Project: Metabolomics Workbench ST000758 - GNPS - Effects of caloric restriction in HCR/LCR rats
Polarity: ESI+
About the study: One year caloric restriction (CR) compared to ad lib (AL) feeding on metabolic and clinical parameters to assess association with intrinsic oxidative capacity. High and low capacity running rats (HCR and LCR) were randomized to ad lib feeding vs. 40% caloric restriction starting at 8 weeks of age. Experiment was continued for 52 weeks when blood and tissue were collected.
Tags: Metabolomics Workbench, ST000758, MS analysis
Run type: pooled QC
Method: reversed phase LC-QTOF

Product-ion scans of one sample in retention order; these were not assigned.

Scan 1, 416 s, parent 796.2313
[184.073, 28], [786.597, 62], [787.600, 100], [788.604, 60]

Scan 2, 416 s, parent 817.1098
[184.072, 86], [185.076, 12], [185.086, 6], [186.077, 7], [502.325, 13], [502.339, 5]
[506.338, 6], [506.361, 19], [526.246, 4], [526.341, 27], [605.178, 5], [675.427, 8]
[675.458, 17], [749.493, 11], [757.521, 10], [757.554, 9], [786.604, 84], [787.596, 100]
[787.633, 9], [788.604, 51], [789.596, 20], [806.550, 12], [808.576, 5], [810.610, 50]
[811.585, 20], [811.613, 16], [811.637, 20], [812.610, 93], [813.601, 32], [817.122, 26]

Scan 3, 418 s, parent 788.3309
[125.000, 5], [184.074, 100], [185.077, 48], [186.078, 20], [786.072, 12]

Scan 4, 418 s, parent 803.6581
[184.073, 33], [786.599, 51], [787.589, 3], [787.618, 3], [788.603, 2], [803.659, 100]

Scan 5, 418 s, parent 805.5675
[184.074, 5], [185.078, 1], [346.005, 1], [443.256, 1], [502.256, 1], [502.329, 13]
[504.333, 1], [506.285, 1], [506.361, 9], [507.359, 1], [521.306, 1], [603.534, 4]
[663.435, 4], [663.928, 1], [664.263, 1], [665.450, 1], [668.304, 1], [718.574, 1]
[765.456, 1], [765.481, 1], [782.564, 1], [782.603, 1], [783.569, 1], [783.623, 1]
[786.597, 5], [787.603, 3], [788.604, 1], [789.603, 1], [805.573, 100]

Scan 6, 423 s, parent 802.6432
[184.073, 100], [185.078, 11], [219.170, 4], [742.575, 7], [744.589, 81], [774.599, 75]
[775.603, 71], [784.576, 4], [786.598, 13], [787.600, 8], [792.600, 9], [800.608, 4]

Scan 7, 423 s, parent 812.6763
[125.000, 7], [184.073, 100], [524.370, 6], [810.007, 23]

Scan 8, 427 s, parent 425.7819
[345.211, 100], [346.209, 5]

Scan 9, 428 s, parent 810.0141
[184.074, 100], [750.511, 5], [788.615, 7]

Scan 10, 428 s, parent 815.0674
[184.074, 100], [185.077, 29], [186.078, 10]

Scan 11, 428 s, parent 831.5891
[184.075, 10], [185.082, 1], [186.075, 1], [506.352, 8], [506.381, 4], [528.339, 6]
[535.523, 2], [603.542, 1], [629.526, 3], [678.441, 1], [689.448, 6], [690.281, 2]
[744.563, 1], [744.606, 2], [773.581, 3], [773.605, 2], [773.618, 3], [773.633, 2]
[773.662, 2], [812.622, 3], [813.628, 7], [815.652, 1], [820.599, 1], [831.588, 100]

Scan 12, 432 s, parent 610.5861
[59.062, 17], [311.258, 4], [312.260, 4], [313.264, 3], [337.275, 1], [338.280, 5]
[339.280, 4], [355.068, 2], [369.344, 1], [534.517, 2], [573.489, 2], [575.494, 29]
[593.505, 7], [610.582, 100]

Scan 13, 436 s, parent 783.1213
[125.001, 6], [184.073, 100], [185.077, 7], [599.551, 4], [641.536, 4], [642.545, 10]
[759.527, 5], [759.632, 15], [760.570, 7], [760.597, 12], [760.636, 14], [762.599, 66]
[763.599, 27]

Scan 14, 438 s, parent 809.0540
[184.073, 77], [580.536, 14], [625.564, 27], [721.549, 8], [748.558, 5], [749.561, 45]
[762.590, 13], [788.612, 100], [789.618, 33]

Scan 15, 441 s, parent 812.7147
[125.000, 5], [184.073, 100], [185.076, 30], [794.657, 13], [810.052, 11]

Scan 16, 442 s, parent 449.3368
[59.062, 100]

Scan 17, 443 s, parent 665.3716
[215.141, 13], [241.059, 8], [259.077, 9], [271.204, 4], [315.138, 5], [361.095, 7]
[417.155, 17], [455.137, 5], [503.288, 6], [511.198, 16], [567.258, 100], [623.317, 35]
[623.347, 16], [665.371, 67]

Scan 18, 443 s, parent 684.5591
[215.179, 5], [295.239, 5], [295.255, 4], [311.242, 4], [313.250, 12], [337.270, 18]
[385.277, 6], [387.286, 23], [585.450, 5], [625.328, 4], [643.262, 5], [649.513, 76]
[667.523, 89], [684.551, 100]

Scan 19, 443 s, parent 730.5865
[337.272, 17], [338.277, 27], [339.279, 20], [392.291, 9], [393.295, 15], [394.296, 7]
[589.551, 100]

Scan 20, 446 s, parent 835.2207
[184.074, 58], [185.078, 10], [281.048, 3], [341.014, 4], [355.068, 11], [356.070, 7]
[371.104, 10], [372.102, 9], [430.093, 7], [445.118, 4], [446.127, 4], [606.548, 3]
[650.565, 4], [651.586, 17], [652.582, 6], [652.614, 3], [715.464, 8], [775.578, 15]
[776.521, 5], [776.581, 17], [776.611, 4], [788.613, 3], [814.637, 9], [822.652, 3]
[833.643, 4], [833.675, 4], [835.216, 100]

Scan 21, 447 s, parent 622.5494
[323.254, 10], [325.273, 31], [337.272, 32], [339.284, 4], [585.645, 9], [587.504, 100]
[605.303, 7], [605.509, 16], [622.546, 55]

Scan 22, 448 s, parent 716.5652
[280.303, 7], [293.278, 3], [325.279, 3], [339.285, 30], [339.314, 2], [353.310, 8]
[378.279, 20], [462.300, 10], [506.358, 9], [575.509, 1], [575.537, 21], [575.563, 1]
[627.265, 3], [681.578, 1], [716.560, 100]

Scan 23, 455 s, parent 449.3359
[59.063, 61], [162.950, 6], [262.250, 12], [410.298, 6], [419.311, 67], [449.338, 100]

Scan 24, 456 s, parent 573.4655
[59.063, 16], [285.235, 2], [299.255, 9], [300.262, 14], [313.272, 6], [314.279, 13]
[538.483, 48], [573.463, 100]

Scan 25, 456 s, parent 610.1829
[221.085, 11], [266.999, 9], [281.051, 12], [285.008, 3], [313.273, 6], [337.272, 6]
[355.070, 64], [400.983, 8], [415.036, 5], [489.055, 3], [575.500, 14], [577.125, 3]
[610.182, 100]

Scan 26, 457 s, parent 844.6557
[184.074, 19], [682.639, 8], [784.582, 6], [785.545, 16], [786.602, 100], [786.656, 4]
[799.673, 5]

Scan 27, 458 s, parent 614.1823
[73.049, 1], [221.086, 1], [222.087, 3], [223.079, 1], [267.001, 3], [267.992, 2]
[268.987, 1], [270.001, 1], [270.993, 1], [281.051, 1], [282.050, 1], [283.045, 2]
[283.059, 1], [284.047, 1], [285.047, 2], [328.954, 1], [340.282, 1], [355.067, 3]
[356.069, 6], [357.070, 15], [358.072, 7], [359.068, 12], [402.981, 3], [403.992, 1]
[404.971, 3], [417.029, 1], [419.045, 1], [492.060, 1], [493.053, 3], [578.510, 1]
[579.507, 1], [581.118, 2], [612.191, 1], [612.244, 1], [614.178, 100]

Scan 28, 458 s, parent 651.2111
[59.063, 100], [571.461, 40], [651.203, 32]

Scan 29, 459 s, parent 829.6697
[184.073, 17], [631.617, 1], [648.643, 1], [649.620, 6], [666.644, 1], [667.640, 11]
[769.509, 4], [770.483, 1], [770.552, 2], [771.608, 1], [811.681, 2], [827.014, 1]
[829.670, 100]

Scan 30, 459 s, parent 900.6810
[184.074, 11], [799.661, 2], [813.683, 18], [819.622, 1], [838.626, 1], [842.625, 1]
[900.675, 100]

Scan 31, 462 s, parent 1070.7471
[607.391, 10], [663.452, 100], [680.473, 23], [1010.617, 6], [1070.757, 15]

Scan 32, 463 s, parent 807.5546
[184.072, 59], [265.274, 10], [364.353, 22], [386.286, 9], [387.282, 15], [404.310, 7]
[475.306, 6], [504.857, 15], [586.586, 43], [586.606, 10], [587.604, 67], [588.595, 9]
[604.594, 100], [605.604, 65], [666.591, 12], [748.563, 10], [748.613, 10], [749.617, 41]
[766.539, 41], [767.528, 8], [777.573, 11], [777.611, 86], [778.102, 50], [805.043, 16]

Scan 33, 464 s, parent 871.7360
[184.073, 15], [813.680, 100], [871.734, 13]

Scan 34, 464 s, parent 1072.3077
[223.059, 1], [267.001, 1], [281.049, 2], [295.103, 1], [299.057, 1], [341.018, 5]
[355.069, 13], [355.105, 1], [369.118, 1], [371.101, 14], [429.089, 10], [445.118, 10]
[503.103, 5], [519.141, 2], [577.133, 1], [663.447, 3], [664.435, 3], [664.471, 1]
[665.455, 3], [681.478, 1], [722.520, 2], [813.698, 2], [814.712, 1], [831.345, 2]
[1037.235, 2], [1037.267, 3], [1037.304, 2], [1068.867, 1], [1072.304, 100]

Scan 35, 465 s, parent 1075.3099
[282.046, 2], [283.045, 3], [298.080, 4], [341.012, 1], [343.010, 4], [355.061, 3]
[355.076, 2], [356.065, 8], [357.061, 5], [371.098, 5], [371.121, 9], [372.100, 1]
[373.096, 12], [429.096, 8], [430.096, 4], [431.090, 10], [445.122, 6], [446.122, 7]
[505.096, 3], [778.873, 1], [1015.629, 4], [1040.236, 5], [1040.266, 9], [1075.307, 100]

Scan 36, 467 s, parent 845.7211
[184.073, 17], [787.665, 100], [845.718, 17]

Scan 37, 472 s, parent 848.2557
[125.004, 4], [184.073, 100], [223.063, 8], [266.997, 7], [281.050, 17], [297.083, 10]
[299.062, 5], [341.017, 21], [355.069, 76], [359.027, 9], [371.099, 97], [415.031, 6]
[429.088, 42], [445.118, 69], [503.107, 6], [517.172, 4], [519.134, 14], [593.157, 7]
[667.167, 12], [741.208, 9], [788.551, 6], [789.568, 18], [789.596, 10], [789.682, 14]
[790.596, 6], [790.631, 29], [790.685, 4], [818.145, 5]

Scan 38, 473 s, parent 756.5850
[184.071, 2], [337.273, 34], [365.310, 2], [420.321, 19], [460.281, 5], [615.570, 11]
[756.584, 100]

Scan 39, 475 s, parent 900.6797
[184.073, 10], [813.684, 11], [841.604, 2], [842.662, 4], [900.681, 100]

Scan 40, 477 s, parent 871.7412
[184.073, 12], [813.677, 100], [871.734, 17]
